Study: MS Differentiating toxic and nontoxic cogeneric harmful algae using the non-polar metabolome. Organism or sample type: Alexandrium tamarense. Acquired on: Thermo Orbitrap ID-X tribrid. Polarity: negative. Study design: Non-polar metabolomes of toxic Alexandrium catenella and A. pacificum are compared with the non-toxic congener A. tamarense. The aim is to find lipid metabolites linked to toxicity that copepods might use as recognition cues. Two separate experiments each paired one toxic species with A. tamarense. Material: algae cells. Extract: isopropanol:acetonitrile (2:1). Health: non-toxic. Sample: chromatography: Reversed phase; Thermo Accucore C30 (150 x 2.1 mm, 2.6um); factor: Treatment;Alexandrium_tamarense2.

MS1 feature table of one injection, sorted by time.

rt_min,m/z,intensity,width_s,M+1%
2.54,961.582,3.3e5,3,68
2.54,671.391,2.8e5,4,-
2.54,772.500,2.6e5,3,-
2.54,599.370,1.8e5,4,-
2.54,1029.569,1.7e5,3,-
2.54,522.462,1.7e5,9,-
2.54,821.485,1.4e5,8,-
2.54,339.290,1.3e5,3,-
2.55,839.564,8.8e5,6,50
2.55,650.464,7.5e5,6,45
2.55,855.595,2.2e5,3,-
2.55,1137.586,1.8e5,4,-
2.56,499.365,6.1e5,4,33
2.56,742.466,6.0e5,7,-
2.56,949.517,3.2e5,4,46
2.56,655.442,2.4e5,4,-
2.56,729.458,2.4e5,3,-
2.56,823.569,1.8e5,3,-
2.57,685.432,5.3e5,8,47
2.57,609.400,2.1e5,3,-
2.57,668.425,2.0e5,6,-
2.57,876.585,1.9e5,6,-
2.57,783.436,1.9e5,3,-
2.58,693.452,4.1e5,3,55
2.58,882.559,2.6e5,4,-
2.58,613.385,1.8e5,2,-
2.58,670.440,1.8e5,2,-
2.58,717.495,1.8e5,3,-
2.58,830.564,1.6e5,2,-
2.59,1041.505,7.8e5,3,57
2.59,963.488,3.4e5,3,49
2.59,1033.574,2.5e5,3,-
2.59,421.369,2.0e5,6,-
2.59,637.431,1.4e5,6,-
2.60,299.099,2.7e5,12,-
2.60,743.470,2.0e5,6,-
2.61,590.427,3.7e5,2,-
2.61,669.437,3.2e5,5,-
2.61,738.561,2.8e5,4,-
2.62,869.575,5.0e5,5,52
2.62,529.366,4.4e5,3,35
2.62,767.451,3.7e5,4,-
2.62,896.538,3.1e5,4,-
2.62,293.176,2.4e5,6,-
2.62,718.466,2.1e5,3,-
2.62,641.381,1.8e5,3,-
2.62,625.541,1.8e5,8,-
2.63,539.469,9.1e5,5,50
2.63,681.531,9.1e5,4,44
2.63,425.400,8.4e5,4,39
2.63,695.547,8.1e5,3,28
2.63,475.328,7.9e5,3,-
2.63,159.975,7.8e5,3,-
2.63,597.473,7.7e5,3,41
2.63,505.427,7.1e5,4,51
2.63,663.520,6.7e5,3,38
2.63,563.468,6.1e5,4,39
2.63,583.494,6.0e5,6,39
2.63,537.417,5.3e5,4,-
2.63,483.443,5.3e5,5,-
2.63,381.337,4.8e5,3,-
2.63,611.525,4.8e5,4,-
2.63,439.391,4.8e5,3,-
2.63,649.505,4.5e5,4,-
2.63,854.477,4.4e5,2,-
2.63,709.562,4.3e5,4,69
2.63,591.463,4.1e5,3,-
2.63,739.573,4.0e5,4,-
2.63,763.573,3.9e5,3,-
2.63,705.458,3.9e5,5,-
2.63,477.344,3.7e5,2,-
2.63,669.531,3.7e5,4,-
2.63,480.415,3.6e5,9,-
2.63,682.490,3.5e5,3,-
2.63,479.375,3.4e5,4,-
2.63,677.536,3.3e5,10,60
2.63,683.547,3.3e5,5,-
2.63,591.499,3.2e5,5,-
2.63,681.458,3.2e5,9,-
2.63,580.502,3.1e5,4,-
2.63,619.494,3.0e5,5,-
2.63,581.514,2.9e5,5,-
2.63,707.420,2.9e5,3,-
2.63,837.610,2.7e5,4,-
2.63,633.510,2.7e5,4,-
2.63,751.610,2.6e5,4,-
2.63,441.395,2.5e5,2,-
2.63,627.520,2.4e5,7,-
2.63,709.599,2.4e5,5,-
2.63,867.559,2.3e5,7,-
2.63,767.604,2.3e5,8,-
2.63,1112.922,2.1e5,6,-
2.63,622.476,2.0e5,5,-
2.63,823.631,2.0e5,6,-
2.63,733.562,2.0e5,6,-
2.63,851.626,2.0e5,10,-
2.63,837.646,1.6e5,8,-
2.64,665.536,9.2e5,4,41
2.64,611.489,8.4e5,4,44
2.64,651.520,8.3e5,4,46
2.64,623.525,8.1e5,3,52
2.64,679.515,8.0e5,4,48
2.64,549.454,7.9e5,4,51
2.64,687.448,7.1e5,3,-
2.64,635.525,7.0e5,4,40
2.64,653.536,6.6e5,6,62
2.64,621.509,6.5e5,4,36
2.64,881.509,6.5e5,4,57
2.64,761.467,6.5e5,4,57
2.64,723.578,6.3e5,3,38
2.64,698.521,6.2e5,3,-
2.64,707.547,5.8e5,4,-
2.64,709.526,5.5e5,4,-
2.64,667.552,5.5e5,5,49
2.64,521.459,5.5e5,9,-
2.64,693.531,5.4e5,6,54
2.64,678.495,5.4e5,3,-
2.64,639.520,5.4e5,3,48
2.64,356.158,5.1e5,3,-
2.64,658.472,5.1e5,3,-
2.64,883.590,4.9e5,4,68
2.64,737.557,4.8e5,4,-
2.64,723.484,4.8e5,2,-
2.64,597.510,4.6e5,4,45
2.64,765.589,4.5e5,3,54
2.64,751.573,4.4e5,4,-
2.64,654.495,4.4e5,3,-
2.64,509.386,4.0e5,3,-
2.64,773.440,4.0e5,4,-
2.64,691.552,3.9e5,4,-
2.64,772.477,3.8e5,4,-
2.64,768.482,3.6e5,2,-
2.64,567.499,3.6e5,4,-
2.64,724.545,3.6e5,4,-
2.64,707.583,3.6e5,4,-
2.64,807.452,3.5e5,3,-
2.64,737.594,3.4e5,3,-
2.64,655.515,3.4e5,4,43
2.64,650.508,3.4e5,3,-
2.64,515.331,3.4e5,4,-
2.64,779.568,3.3e5,3,-
2.64,725.557,3.3e5,6,-
2.64,605.478,3.3e5,4,-
2.64,781.583,3.1e5,4,61
2.64,716.451,3.0e5,4,-
2.64,681.567,3.0e5,4,-
2.64,795.599,3.0e5,4,-
2.64,793.584,3.0e5,6,-
2.64,843.488,3.0e5,4,-
2.64,809.615,2.9e5,4,-
2.64,735.578,2.9e5,6,-
2.64,693.437,2.8e5,7,-
2.64,917.552,2.8e5,3,-
2.64,353.163,2.8e5,2,-
2.64,897.504,2.6e5,4,-
2.64,719.547,2.5e5,5,-
2.64,711.578,2.4e5,15,-
2.64,547.377,2.4e5,3,-
2.64,697.562,2.3e5,5,-
2.64,731.474,2.2e5,5,-
2.64,685.490,2.1e5,6,-
2.64,631.458,2.1e5,9,-
2.64,823.594,2.0e5,3,-
2.64,587.431,2.0e5,3,-
2.64,781.620,2.0e5,5,-
2.64,650.544,1.9e5,9,-
2.64,791.605,1.9e5,3,-
2.64,575.468,1.9e5,3,-
2.64,881.575,1.8e5,6,-
2.64,626.471,1.6e5,5,-
2.65,755.474,8.5e5,5,-
2.65,1044.524,8.4e5,7,-
2.65,895.554,6.6e5,5,53
2.65,680.474,5.7e5,3,-
2.65,497.458,5.1e5,9,42
2.65,913.601,4.9e5,4,56
2.65,679.552,4.8e5,5,50
2.65,779.604,4.7e5,4,-
2.65,693.567,4.6e5,3,55
2.65,684.505,4.0e5,4,-
2.65,656.456,4.0e5,4,-
2.65,231.932,3.5e5,8,-
2.65,717.435,3.4e5,6,-
2.65,821.615,3.4e5,6,-
2.65,738.517,3.4e5,4,-
2.65,685.407,3.4e5,4,-
2.65,749.594,3.2e5,3,-
2.65,707.474,3.1e5,4,-
2.65,635.452,3.1e5,5,-
2.65,807.599,2.8e5,6,-
2.65,705.567,2.8e5,6,-
2.65,636.492,2.7e5,5,-
2.65,753.589,2.5e5,6,-
2.65,763.609,2.4e5,6,-
2.65,673.408,2.3e5,5,-
2.65,835.631,2.3e5,8,-
2.65,638.544,2.0e5,4,-
2.65,793.620,1.8e5,13,-
2.65,781.490,1.4e5,7,-
2.65,929.528,7.4e5,4,55
